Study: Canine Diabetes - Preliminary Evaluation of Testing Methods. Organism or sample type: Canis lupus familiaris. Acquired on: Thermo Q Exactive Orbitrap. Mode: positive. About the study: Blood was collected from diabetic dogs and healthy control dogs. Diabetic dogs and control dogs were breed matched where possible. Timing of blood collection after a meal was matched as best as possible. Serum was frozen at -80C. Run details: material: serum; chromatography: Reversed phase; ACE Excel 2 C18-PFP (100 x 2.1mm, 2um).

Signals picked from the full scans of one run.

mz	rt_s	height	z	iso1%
104.034	21	1.3e5	-	-
140.030	25	8.1e4	-	-
142.961	26	1.3e5	-	-
127.039	26	1.9e5	-	-
123.044	26	9.5e4	-	-
153.956	26	9.0e4	-	-
161.969	27	1.9e5	-	-
120.077	27	1.7e5	-	-
149.940	27	1.1e5	-	-
89.035	28	2.3e5	-	-
113.023	28	1.4e5	-	-
167.977	28	8.5e4	-	-
141.978	28	7.5e4	-	-
200.972	29	9.2e4	-	-
100.932	31	8.7e4	-	-
136.953	33	6.3e5	-	-
139.982	33	5.6e5	-	-
139.963	33	3.5e5	-	-
157.974	33	2.3e5	-	-
116.966	33	2.2e5	-	-
118.943	34	9.0e5	-	-
135.945	34	2.1e5	-	-
164.948	34	1.2e5	-	-
124.019	34	1.1e5	-	-
163.940	34	8.0e4	-	-
187.964	34	7.9e4	-	-
134.987	35	9.9e5	-	-
125.002	35	8.7e5	-	-
152.997	35	6.3e5	-	-
97.008	35	5.8e5	-	-
176.013	35	5.2e5	-	-
143.039	35	5.0e5	1	10
138.034	35	4.3e5	-	-
161.050	35	2.6e5	-	-
174.985	35	2.2e5	-	-
184.969	35	2.0e5	-	-
166.029	35	2.0e5	-	-
198.000	35	1.8e5	-	-
134.003	35	1.3e5	-	-
106.992	36	9.1e5	-	-
146.030	36	8.0e5	1	4
97.028	36	6.4e5	-	-
108.536	36	5.9e5	-	-
102.013	36	4.7e5	-	-
144.992	36	3.2e5	1	15
101.528	36	3.1e5	-	-
91.024	36	3.0e5	-	-
169.046	36	2.9e5	-	-
203.034	36	2.3e5	-	-
126.998	36	2.0e5	-	-
102.535	36	2.0e5	-	-
118.984	36	2.0e5	-	-
99.003	36	1.9e5	-	-
187.986	36	1.7e5	-	-
83.536	36	1.7e5	-	-
93.015	36	1.7e5	-	-
83.037	36	1.6e5	-	-
102.021	36	1.6e5	-	-
104.523	36	1.5e5	-	-
116.053	36	1.4e5	-	-
94.045	36	1.3e5	-	-
102.518	36	1.3e5	-	-
90.020	36	1.3e5	-	-
195.968	36	1.3e5	-	-
172.018	36	1.2e5	-	-
207.985	36	1.1e5	-	-
106.539	36	1.1e5	-	-
119.001	36	1.1e5	-	-
116.002	36	1.0e5	-	-
177.957	36	1.0e5	-	-
70.514	36	9.8e4	-	-
147.031	36	8.6e4	-	-
95.031	36	8.1e4	-	-
149.953	36	7.8e5	-	-
100.033	36	7.6e5	-	-
86.993	36	6.1e5	1	13
132.998	36	4.4e5	-	-
151.949	36	4.3e5	-	-
79.520	36	3.9e5	-	-
167.963	36	3.8e5	-	-
232.928	36	3.7e5	-	-
97.991	36	3.3e5	-	-
190.979	36	3.2e5	-	-
100.029	36	2.8e5	-	-
214.917	36	2.8e5	-	-
88.525	36	2.7e5	-	-
129.980	36	2.6e5	-	-
97.534	36	2.6e5	-	-
156.014	36	2.5e5	-	-
89.107	36	2.4e5	-	-
81.014	36	2.3e5	-	-
169.960	36	2.2e5	-	-
190.002	36	1.9e5	-	-
106.004	36	1.9e5	-	-
91.524	36	1.9e5	-	-
142.989	36	1.7e5	-	-
147.989	36	1.7e5	-	-
192.976	36	1.7e5	-	-
123.014	36	1.6e5	-	-
88.521	36	1.6e5	-	-
82.022	36	1.5e5	-	-
91.542	36	1.4e5	-	-
144.947	36	1.3e5	-	-
126.937	36	1.3e5	-	-
100.024	36	1.2e5	-	-
174.025	36	1.2e5	-	-
163.003	36	1.2e5	-	-
106.963	36	1.2e5	-	-
194.974	36	1.2e5	-	-
72.081	36	1.1e5	-	-
273.954	36	1.1e5	-	-
208.954	36	1.1e5	-	-
128.934	36	9.5e4	-	-
231.970	36	9.3e4	-	-
139.018	36	8.9e4	-	-
113.529	36	8.6e4	-	-
129.138	36	8.5e4	-	-
154.497	36	8.4e4	-	-
138.991	36	8.2e4	-	-
94.521	36	7.8e4	-	-
88.953	36	7.6e4	-	-
133.097	37	7.9e5	-	-
130.086	37	6.7e5	-	-
170.957	38	7.2e5	1	21
196.961	38	6.0e5	-	-
156.948	38	3.3e5	-	-
156.042	38	3.2e5	-	-
203.223	38	2.5e5	-	-
165.088	39	2.5e5	-	-
123.042	39	1.5e5	-	-
165.052	39	1.3e5	-	-
179.067	39	1.3e5	-	-
179.104	39	1.2e5	-	-
181.083	39	1.0e5	-	-
160.968	39	4.3e5	-	-
110.021	39	3.3e5	-	-
137.057	39	2.8e5	-	-
121.037	39	2.5e5	-	-
105.042	39	2.3e5	-	-
258.899	39	2.2e5	-	-
153.052	39	2.0e5	-	-
132.987	39	1.7e5	-	-
108.949	39	1.7e5	-	-
176.935	39	1.6e5	-	-
125.032	39	1.6e5	-	-
167.067	39	1.4e5	-	-
126.016	39	1.3e5	-	-
110.060	39	1.0e5	-	-
155.031	39	8.0e4	-	-
167.031	39	7.6e4	-	-
177.060	40	6.6e5	-	-
155.079	40	4.3e5	-	-
327.051	40	3.5e5	-	-
96.042	40	2.4e5	-	-
124.037	42	8.0e5	-	-
154.880	42	7.3e5	-	-
164.074	42	9.3e5	-	-
126.103	42	9.2e5	-	-
76.039	42	9.1e5	-	-
116.070	42	4.9e5	-	-
112.037	42	2.2e5	-	-
244.079	43	4.6e5	-	-
124.897	43	4.2e5	-	-
203.354	43	2.1e5	-	-
265.069	43	8.7e5	-	-
205.068	43	7.5e5	-	-
349.121	43	5.1e5	-	-
337.109	43	4.3e5	-	-
115.050	43	1.2e5	-	-
87.044	44	6.0e5	-	-
168.065	44	4.8e5	-	-
289.091	44	4.3e5	-	-
96.068	44	4.2e5	-	-
224.113	44	3.6e5	-	-
131.047	44	3.1e5	-	-
186.075	44	2.9e5	-	-
91.039	44	2.7e5	-	-
222.097	44	2.7e5	-	-
109.076	44	2.6e5	-	-
73.028	44	2.2e5	-	-
343.123	44	3.8e5	-	-
263.072	44	3.2e5	-	-
88.039	44	2.5e5	-	-
219.047	44	2.5e5	-	-
183.086	44	2.4e5	-	-
86.060	44	2.4e5	-	-
129.066	44	2.1e5	-	-
179.055	44	2.1e5	-	-
332.145	44	1.8e5	-	-
380.106	44	1.7e5	-	-
177.123	45	9.1e5	-	-
263.085	45	3.8e5	-	-
252.107	45	3.6e5	-	-
296.065	45	3.0e5	-	-
162.076	45	2.3e5	-	-
290.577	45	1.8e5	-	-
233.062	45	1.5e5	-	-
126.054	45	1.3e5	-	-
135.065	45	9.8e4	-	-
205.154	46	9.5e5	-	-
